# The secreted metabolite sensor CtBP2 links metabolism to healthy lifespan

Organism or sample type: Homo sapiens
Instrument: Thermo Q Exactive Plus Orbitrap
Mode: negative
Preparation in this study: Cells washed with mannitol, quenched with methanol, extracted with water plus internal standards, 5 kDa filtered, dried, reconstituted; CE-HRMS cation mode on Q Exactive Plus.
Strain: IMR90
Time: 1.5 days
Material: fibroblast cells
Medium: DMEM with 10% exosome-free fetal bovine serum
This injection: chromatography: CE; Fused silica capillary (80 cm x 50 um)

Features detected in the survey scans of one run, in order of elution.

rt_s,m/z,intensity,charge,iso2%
615,464.937,3.3e4,1,-
615,538.973,9.0e3,-,-
615,96.960,8.0e3,-,-
615,636.950,5.6e3,-,-
615,76.970,1.9e4,-,-
617,243.062,6.7e3,-,-
618,94.981,4.6e4,-,-
618,677.930,3.9e4,1,6
618,775.908,1.1e4,1,-
618,699.912,9.0e3,-,-
618,300.458,5.6e3,-,-
618,192.017,6.8e3,-,-
618,628.942,5.4e3,-,-
619,601.935,1.8e4,-,-
619,579.953,1.3e5,1,4
619,80.963,7.8e3,-,-
619,696.462,7.6e3,-,-
619,888.967,7.3e3,1,-
619,734.459,6.2e3,-,-
619,745.450,5.6e3,-,-
620,647.474,7.7e3,-,-
620,406.985,7.1e3,-,-
620,801.980,5.7e3,-,-
620,88.040,1.1e5,-,-
620,176.936,5.5e4,-,-
620,218.067,2.5e4,-,-
620,187.097,1.3e4,-,-
620,144.992,5.3e3,-,-
621,790.990,3.7e4,1,-
621,240.986,3.0e4,2,-
621,742.000,2.0e4,1,-
621,210.022,1.2e4,-,-
621,70.235,6.8e3,-,-
621,80.963,1.1e4,-,-
621,403.008,5.4e3,-,-
621,587.494,5.2e3,-,-
622,624.558,1.7e4,-,-
622,817.563,1.2e4,-,-
622,752.993,1.2e4,-,-
622,866.552,1.0e4,-,-
622,896.508,9.3e3,1,-
622,847.520,9.2e3,1,-
622,1039.089,8.2e3,-,-
622,704.504,7.9e3,-,-
622,799.032,5.5e3,-,-
622,403.053,5.2e3,-,-
622,885.084,5.0e3,-,-
622,240.485,2.9e5,-,-
622,88.040,2.5e5,1,-
622,693.012,2.4e5,1,4
622,730.076,2.0e5,1,4
622,130.062,1.0e5,1,-
622,843.137,7.3e4,1,7
622,176.936,6.6e4,-,-
622,192.018,6.5e4,1,-
622,711.544,5.7e4,1,-
622,606.026,5.3e4,1,-
622,828.053,4.8e4,1,-
622,760.533,4.2e4,1,-
622,655.015,4.2e4,1,-
622,662.556,4.0e4,1,-
622,941.114,3.5e4,1,-
622,904.049,3.1e4,1,-
622,704.003,2.9e4,-,-
622,681.088,2.8e4,-,-
622,817.062,2.8e4,1,-
622,866.052,2.7e4,1,-
622,768.074,2.6e4,1,-
622,211.025,2.6e4,-,-
622,675.002,2.5e4,-,-
622,835.594,2.1e4,-,-
622,422.061,2.0e4,-,-
622,809.521,2.0e4,-,-
622,712.046,1.9e4,-,-
622,120.981,1.8e4,-,-
622,798.530,1.6e4,-,-
622,786.606,1.6e4,-,-
622,289.995,1.6e4,-,-
622,636.483,1.6e4,-,-
622,655.516,1.6e4,-,-
622,922.581,1.5e4,-,-
622,722.535,1.4e4,1,-
622,685.471,1.4e4,-,-
622,737.617,1.4e4,-,-
622,70.235,1.3e4,-,-
622,663.057,1.3e4,2,-
622,873.593,1.3e4,-,-
622,1002.026,1.2e4,-,-
622,443.046,1.2e4,-,-
622,953.038,1.2e4,-,-
622,730.577,1.1e4,-,-
622,858.511,1.1e4,1,-
622,971.570,1.1e4,-,-
622,771.524,1.1e4,-,-
622,681.589,1.0e4,-,-
622,742.502,9.9e3,-,-
622,768.575,9.9e3,2,-
622,915.040,9.9e3,1,-
622,77.003,9.8e3,-,-
622,232.010,9.3e3,-,-
622,693.513,9.1e3,-,-
622,810.023,8.1e3,-,-
622,674.048,8.1e3,2,-
622,1020.558,7.7e3,2,-
622,1028.098,7.6e3,-,-
622,779.566,7.6e3,2,-
622,828.554,7.5e3,2,-
622,81.122,7.3e3,-,-
622,787.107,7.2e3,-,-
622,557.539,6.8e3,-,-
622,964.029,6.8e3,-,-
622,923.082,6.1e3,-,-
622,636.984,5.9e3,-,-
622,541.022,5.8e3,-,-
622,933.571,5.7e3,2,-
622,281.480,5.5e3,-,-
622,915.540,5.4e3,-,-
623,557.038,2.4e4,-,-
623,673.547,2.2e4,1,-
623,110.985,1.8e4,-,-
623,761.035,1.4e4,-,-
623,606.528,1.1e4,2,-
623,884.583,1.1e4,-,-
623,892.125,9.7e3,-,-
623,598.486,8.8e3,-,-
623,666.006,7.4e3,-,-
623,451.520,7.2e3,-,-
623,990.101,5.1e3,-,-
623,738.117,5.0e3,-,-
623,625.059,4.9e3,-,-
623,405.982,1.7e5,-,-
623,617.018,1.2e5,1,4
623,779.065,2.1e4,1,-
623,395.037,1.2e4,-,-
623,683.009,8.9e3,-,-
623,836.097,8.2e3,-,-
623,877.042,7.7e3,-,-
623,493.014,6.2e3,-,-
623,723.036,5.8e3,-,-
623,102.970,5.3e3,-,-
624,184.001,2.1e4,-,-
624,926.031,1.1e4,-,-
624,907.499,5.3e3,2,-
624,714.994,3.4e4,-,-
624,329.987,7.9e3,-,-
624,152.534,6.0e3,-,-
624,633.123,5.2e3,-,-
625,503.959,5.8e4,-,-
625,422.087,4.9e4,1,-
625,210.540,1.7e4,2,-
625,812.971,8.4e3,-,-
625,80.963,7.0e3,-,-
625,241.478,6.8e3,-,-
625,601.935,2.1e4,-,-
625,465.982,1.8e4,-,-
625,386.016,8.2e3,-,-
626,693.996,4.7e4,1,4
626,791.973,1.7e4,1,-
626,699.912,6.9e3,-,-
626,520.064,5.6e3,-,-
626,94.980,4.6e4,-,-
626,75.561,1.7e4,-,-
626,76.970,1.6e4,-,-
626,488.876,1.2e4,-,-
627,610.799,7.1e3,-,-
627,512.822,5.5e3,-,-
627,75.437,5.4e3,-,-
628,158.925,2.1e4,-,-
628,776.892,1.7e4,1,-
629,678.914,2.3e5,-,-
629,920.899,1.2e4,-,-
629,75.437,9.1e3,-,-
629,700.896,9.1e3,-,-
629,120.742,6.4e3,-,-
629,251.961,5.6e3,-,-
630,241.478,9.4e4,2,-
630,602.919,1.9e4,-,-
630,969.889,1.0e4,-,-
630,323.028,9.7e3,-,-
630,966.931,6.9e4,1,9
630,300.950,9.1e3,-,-
630,921.400,5.1e3,-,-
631,679.918,2.5e4,1,-
631,504.943,2.4e4,1,-
631,80.963,8.5e3,-,-
631,281.972,7.8e3,-,-
631,403.991,7.3e3,-,-
631,493.945,6.9e3,2,-
631,200.994,1.8e4,-,-
631,96.960,6.5e3,-,-
631,241.476,5.0e3,-,-
632,75.437,8.2e3,-,-
632,1018.876,5.3e3,-,-
632,75.561,1.8e4,-,-
632,622.894,5.0e3,-,-
633,874.869,6.7e3,-,-
634,75.561,1.9e4,-,-
635,158.925,1.2e4,-,-
635,174.947,4.8e4,-,-
635,137.040,5.6e3,-,-
636,236.023,1.5e4,-,-
636,334.879,1.5e4,-,-
636,108.996,4.1e4,-,-
636,275.088,3.3e4,1,-
636,98.974,8.4e3,-,-
637,176.936,4.3e4,-,-
637,174.947,4.3e4,-,-
637,236.902,9.9e3,-,-
637,75.009,1.1e4,-,-
637,80.963,6.1e3,-,-
637,373.065,5.3e3,-,-
638,94.981,5.7e4,-,-
638,76.970,2.3e4,-,-
638,73.029,1.4e4,-,-
638,168.991,5.5e4,-,-
639,108.996,3.8e4,-,-
640,108.996,3.7e4,-,-
640,261.073,2.1e4,1,-
640,658.875,7.2e3,-,-
641,364.944,7.3e4,-,-
641,436.965,5.2e4,-,-
641,534.942,1.7e4,1,-
641,454.976,8.8e3,-,-
641,632.919,8.6e3,-,-
641,584.843,6.3e3,-,-
641,338.988,7.6e4,1,3
641,508.986,2.3e4,1,-
641,356.999,9.6e3,-,-
641,96.960,9.0e3,-,-
641,96.971,6.4e3,-,-
641,606.963,6.2e3,-,-
642,168.991,2.0e5,1,-
642,266.967,9.0e4,1,-
642,462.921,3.2e4,-,-
642,284.978,2.0e4,1,-
642,382.955,1.4e4,-,-
642,682.820,6.0e3,-,-
642,560.898,1.8e4,-,-
642,98.974,9.2e3,-,-
644,108.996,3.7e4,-,-
644,76.970,1.8e4,-,-
644,214.006,5.1e3,-,-
646,429.020,9.9e3,1,-
646,76.970,1.8e4,-,-
646,158.925,1.2e4,-,-
646,80.963,6.8e3,-,-
647,87.009,5.3e3,-,-
648,176.936,4.4e4,-,-
648,108.996,4.3e4,-,-
649,75.562,2.0e4,-,-
649,684.830,7.4e3,-,-
650,76.970,2.1e4,-,-
650,173.082,5.7e3,-,-
651,332.021,7.1e3,-,-
652,108.996,3.9e4,-,-
652,110.985,8.5e3,-,-
653,510.859,8.3e3,-,-
654,174.947,4.4e4,-,-
655,261.073,3.5e4,1,-
655,98.974,9.3e3,-,-
656,76.970,2.0e4,-,-
656,96.960,7.0e3,-,-
657,94.981,5.2e4,-,-
657,108.996,4.1e4,-,-
657,75.561,1.9e4,-,-
657,308.978,1.3e4,-,-
659,181.072,2.3e4,-,-
659,338.988,5.9e3,-,-
661,75.561,1.9e4,-,-
661,380.015,1.3e4,1,-
661,98.974,1.0e4,-,-
661,806.753,5.6e3,-,-
662,176.936,4.6e4,-,-
662,155.002,1.5e4,-,-
662,108.996,4.1e4,-,-
663,76.970,2.1e4,-,-
663,158.925,1.2e4,-,-
664,176.936,4.5e4,-,-
664,80.963,6.0e3,-,-
664,174.947,4.9e4,-,-
664,207.012,5.0e3,-,-
665,188.056,2.6e4,1,-
666,286.033,6.2e3,-,-
666,426.022,1.4e4,1,-
666,384.010,6.1e3,-,-
667,176.936,4.3e4,-,-
667,75.561,2.0e4,-,-
668,108.996,4.4e4,-,-
668,94.981,5.8e4,-,-
669,76.970,1.9e4,-,-
669,353.004,2.5e4,1,-
670,181.072,5.1e4,-,-
670,174.947,4.8e4,-,-
670,176.936,4.6e4,-,-
670,175.998,1.4e4,2,-
670,273.038,5.3e3,-,-
670,450.981,6.8e3,-,-
672,75.561,2.0e4,-,-
674,261.072,8.7e3,1,-
674,96.960,8.6e3,-,-
675,96.968,6.5e3,-,-
675,108.996,3.6e4,-,-
676,126.992,9.7e3,-,-
676,352.968,1.6e4,1,-
676,548.921,9.7e3,-,-
676,450.944,9.4e3,-,-
676,96.968,6.4e3,-,-
677,254.991,5.6e4,1,2
678,96.960,7.5e3,-,-
678,176.936,4.6e4,-,-
679,78.960,5.7e3,-,-
679,154.947,5.6e3,-,-
680,76.970,2.0e4,-,-
680,94.981,5.5e4,-,-
680,75.561,2.0e4,-,-
680,98.974,9.7e3,-,-
681,108.996,4.0e4,-,-
682,176.936,4.7e4,-,-
682,496.986,5.8e3,-,-
683,399.009,1.6e4,1,-
683,199.001,1.1e4,-,-
683,108.996,4.4e4,-,-
683,377.025,1.2e4,-,-
685,181.072,6.0e4,-,-
685,76.970,1.9e4,-,-
685,236.902,1.2e4,-,-
686,75.561,2.5e4,-,-
686,279.048,2.1e4,-,-
686,412.882,9.5e3,-,-
688,94.981,5.5e4,-,-
689,75.561,2.5e4,-,-
689,183.996,8.2e3,2,-
690,368.999,2.7e4,1,-
690,155.002,1.5e4,-,-
691,108.996,4.0e4,1,-
692,302.010,6.4e3,-,-
692,76.970,1.9e4,-,-
692,423.161,6.8e3,-,-
693,436.965,2.1e4,1,-
693,168.991,1.9e4,-,-
693,494.969,1.0e4,1,-
693,534.942,5.6e3,-,-
693,409.145,5.4e3,-,-
693,544.966,5.1e3,-,-
693,632.919,4.9e3,-,-
694,338.988,6.1e4,1,-
694,339.200,1.3e4,1,-
694,444.972,8.2e3,1,-
694,259.022,5.4e3,-,-
695,76.970,2.0e4,-,-
695,194.988,7.2e3,-,-
696,158.925,1.3e4,-,-
697,247.057,9.4e4,1,2
697,229.046,2.7e4,1,-
697,345.034,2.6e4,-,-
697,113.036,1.7e4,1,8
697,123.025,2.0e4,-,-
697,443.011,1.0e4,-,-
697,540.987,7.4e3,-,-
697,638.964,5.2e3,-,-
700,108.996,4.0e4,-,-
700,76.970,1.9e4,-,-
701,176.936,4.0e4,-,-
701,98.974,8.3e3,-,-
702,80.963,6.4e3,-,-
702,608.835,5.7e3,-,-
704,352.890,5.7e3,-,-
704,108.996,4.4e4,-,-
705,174.947,3.8e4,-,-
705,94.981,6.0e4,-,-
705,176.936,4.5e4,-,-
705,76.970,2.0e4,-,-
705,259.022,1.2e4,1,-
707,108.996,3.9e4,-,-
707,98.974,8.5e3,-,-
707,80.963,5.1e3,-,-
708,108.996,4.0e4,-,-
709,76.970,2.0e4,-,-
709,154.947,6.3e3,-,-
710,368.999,7.2e4,1,3
710,183.996,3.4e4,-,-
710,564.953,8.4e3,-,-
711,662.929,5.1e3,-,-
711,108.996,3.9e4,-,-
711,466.976,1.1e4,-,-
712,80.963,5.1e3,-,-
713,76.970,2.3e4,-,-
714,181.072,4.2e4,-,-
714,176.936,4.5e4,-,-
715,108.996,4.2e4,-,-
715,98.974,8.7e3,-,-
716,75.561,2.1e4,-,-
716,168.991,1.8e4,-,-
716,176.936,4.0e4,-,-
717,209.030,9.8e3,-,-
717,317.099,7.3e3,-,-
717,78.958,6.4e3,-,-
718,176.936,4.1e4,-,-
718,108.996,4.0e4,-,-
718,76.970,2.0e4,-,-
